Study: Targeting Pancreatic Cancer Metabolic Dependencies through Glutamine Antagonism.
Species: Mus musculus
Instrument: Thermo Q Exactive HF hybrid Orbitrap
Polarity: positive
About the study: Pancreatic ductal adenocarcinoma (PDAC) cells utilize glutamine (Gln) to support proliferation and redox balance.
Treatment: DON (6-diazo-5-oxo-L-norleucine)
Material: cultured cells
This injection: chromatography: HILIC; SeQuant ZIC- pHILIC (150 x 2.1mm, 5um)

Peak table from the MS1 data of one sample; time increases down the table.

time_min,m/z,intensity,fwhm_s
7.31,183.0875,1.0e5,16
7.31,204.0870,3.7e4,23
7.33,81.0453,1.2e5,34
7.33,132.0740,9.6e4,7
7.33,211.9832,5.9e4,16
7.33,121.9913,4.7e4,23
7.33,202.6053,4.0e4,19
7.33,86.0822,3.6e4,16
7.33,126.0662,3.6e4,16
7.35,94.0655,1.3e5,15
7.35,141.1231,4.6e4,12
7.35,122.0713,3.9e4,16
7.37,445.1631,2.4e5,30
7.37,121.9647,1.2e5,5
7.37,134.1060,8.8e4,15
7.37,122.0100,8.4e4,7
7.37,136.0756,8.3e4,17
7.37,211.3650,6.8e4,46
7.37,213.0429,5.2e4,26
7.37,212.8285,5.1e4,16
7.37,173.1282,4.8e4,19
7.37,514.3107,4.6e4,22
7.39,144.1018,5.5e4,14
7.39,176.0656,4.3e4,12
7.39,140.1251,3.8e4,21
7.39,801.6806,3.8e4,29
7.41,212.1501,2.1e5,12
7.41,192.0653,1.8e5,15
7.41,78.0818,1.3e5,28
7.41,86.1114,6.5e4,14
7.41,221.0914,4.7e4,25
7.41,139.0898,3.8e4,11
7.43,132.1292,1.4e5,16
7.43,133.0988,6.8e4,19
7.43,146.0599,5.1e4,19
7.43,132.1570,3.9e4,19
7.43,100.1124,3.7e4,20
7.43,227.1135,3.6e4,29
7.45,121.9846,1.6e5,12
7.45,212.2065,6.2e4,38
7.45,759.6342,4.3e4,21
7.45,239.1021,3.7e4,16
7.45,704.5570,3.4e4,29
7.47,121.9628,1.7e5,22
7.47,178.1072,7.6e4,16
7.47,78.0935,5.9e4,36
7.47,126.0774,4.7e4,14
7.49,121.9786,4.6e4,24
7.51,212.1505,1.7e5,28
7.51,78.0593,1.0e5,8
7.51,487.9517,8.6e4,15
7.53,137.0155,6.4e4,13
7.53,193.1335,5.6e4,72
7.53,219.0974,5.5e4,15
7.55,212.0397,1.9e5,6
7.55,192.0654,6.2e4,8
7.55,194.1173,4.7e4,9
7.55,228.1225,3.9e4,36
7.57,121.9846,2.2e5,5
7.57,78.0809,1.2e5,5
7.57,129.1046,7.3e4,8
7.57,85.0290,3.4e4,15
7.59,359.1023,2.0e5,24
7.59,78.0583,1.4e5,8
7.59,78.0701,1.4e5,13
7.59,211.9821,6.8e4,19
7.59,137.0211,5.1e4,15
7.59,746.4216,5.0e4,25
7.59,725.3768,3.6e4,33
7.59,120.0656,3.5e4,7
7.61,137.0743,2.9e5,7
7.61,156.0767,2.8e5,17
7.61,748.6175,2.2e5,5
7.61,122.0070,1.6e5,13
7.61,137.1044,1.2e5,24
7.61,78.0574,1.1e5,7
7.61,136.0620,7.3e4,18
7.61,190.1072,6.6e4,57
7.61,212.8281,6.5e4,13
7.61,137.0648,6.2e4,22
7.61,96.0641,5.4e4,30
7.61,212.1317,3.5e4,10
7.64,78.0819,1.7e5,15
7.64,78.0707,1.4e5,27
7.64,122.0297,5.3e4,22
7.64,137.0268,5.0e4,18
7.64,137.4254,4.3e4,24
7.64,289.6400,4.3e4,33
7.64,789.6748,4.0e4,20
7.66,121.9834,2.2e5,9
7.66,121.9612,1.8e5,10
7.66,122.0055,1.8e5,10
7.66,78.0691,1.4e5,7
7.66,487.9419,1.3e5,22
7.66,137.0620,8.5e4,11
7.66,83.0609,6.8e4,7
7.66,78.0472,6.4e4,21
7.66,129.0659,5.9e4,22
7.66,162.0759,4.7e4,18
7.66,137.0702,4.6e4,21
7.66,373.7135,4.0e4,13
7.66,195.1223,3.6e4,25
7.68,171.0763,2.1e5,20
7.68,78.0591,1.7e5,7
7.68,136.6663,1.1e5,17
7.68,745.4176,1.0e5,26
7.68,137.4266,9.7e4,16
7.68,136.5566,8.2e4,7
7.68,137.5372,8.1e4,7
7.68,211.1546,4.7e4,29
7.68,122.0275,4.5e4,14
7.68,141.1386,4.4e4,42
7.68,790.5564,3.5e4,21
7.70,119.0352,2.0e5,12
7.70,78.0705,1.6e5,8
7.70,78.0818,1.6e5,8
7.70,139.0522,1.1e5,15
7.70,137.3956,7.1e4,18
7.70,178.0722,6.8e4,16
7.70,121.9410,5.8e4,27
7.70,122.0194,3.4e4,27
7.73,121.9843,2.0e5,6
7.73,78.0813,1.7e5,8
7.73,480.1743,1.1e5,21
7.73,94.0404,9.8e4,18
7.73,270.0840,8.9e4,20
7.73,136.6970,7.5e4,18
7.73,78.0927,6.9e4,17
7.73,373.0603,5.3e4,21
7.73,121.9959,5.2e4,25
7.73,503.1596,4.7e4,34
7.73,578.2723,4.0e4,54
7.73,121.9709,3.7e4,21
7.73,372.0351,3.4e4,25
7.75,139.0499,2.0e5,22
7.75,78.0586,1.8e5,8
7.75,136.9878,1.4e5,17
7.75,575.1226,1.2e5,21
7.75,228.1955,8.4e4,79
7.75,309.0411,5.9e4,20
7.75,823.6597,4.6e4,42
7.75,215.1019,4.1e4,107
7.75,487.7711,4.0e4,37
7.75,243.2063,3.8e4,112
7.75,817.7021,3.8e4,9
7.75,336.1797,3.6e4,28
7.75,93.7855,3.4e4,21
7.77,121.9868,2.6e5,8
7.77,122.0089,2.0e5,11
7.77,78.0838,1.6e5,5
7.77,132.1288,1.2e5,6
7.77,86.1112,8.3e4,8
7.77,78.0731,8.2e4,25
7.77,373.2125,7.8e4,18
7.77,78.0487,7.3e4,16
7.77,79.0423,7.2e4,17
7.77,121.9937,6.8e4,17
7.77,122.0309,6.0e4,30
7.77,93.7869,4.7e4,18
7.77,132.1566,4.5e4,18
7.77,78.0625,4.1e4,34
7.77,128.0706,3.9e4,34
7.77,92.0946,3.9e4,17
7.79,502.1558,2.8e5,29
7.79,121.9629,2.0e5,12
7.79,78.0819,1.9e5,7
7.79,78.0711,1.7e5,11
7.79,132.0742,1.4e5,9
7.79,80.0501,1.3e5,17
7.79,400.1812,1.2e5,15
7.79,86.0824,1.0e5,17
7.79,760.6187,9.7e4,44
7.79,103.0505,7.9e4,19
7.79,78.0931,7.7e4,12
7.79,78.0478,7.4e4,20
7.79,133.0989,7.3e4,18
7.79,140.1252,4.4e4,18
7.79,824.6487,4.3e4,11
7.79,121.9197,4.1e4,16
7.79,86.1259,3.8e4,15
7.82,78.0823,1.7e5,9
7.82,487.9536,1.3e5,19
7.82,78.0936,5.6e4,26
7.82,173.1283,4.7e4,20
7.82,734.6024,4.6e4,59
7.82,488.1280,4.1e4,36
7.82,82.0523,4.0e4,18
7.82,141.1230,3.9e4,17
7.82,144.0653,3.7e4,26
7.84,121.9854,2.7e5,12
7.84,137.0173,2.1e5,11
7.84,78.0591,1.9e5,8
7.84,487.9478,1.1e5,17
7.84,121.9919,7.4e4,13
7.84,87.0939,7.4e4,14
7.84,184.0637,6.0e4,16
7.84,78.0759,5.7e4,12
7.84,122.0011,5.0e4,12
7.84,121.9567,4.4e4,14
7.84,407.1984,4.4e4,11
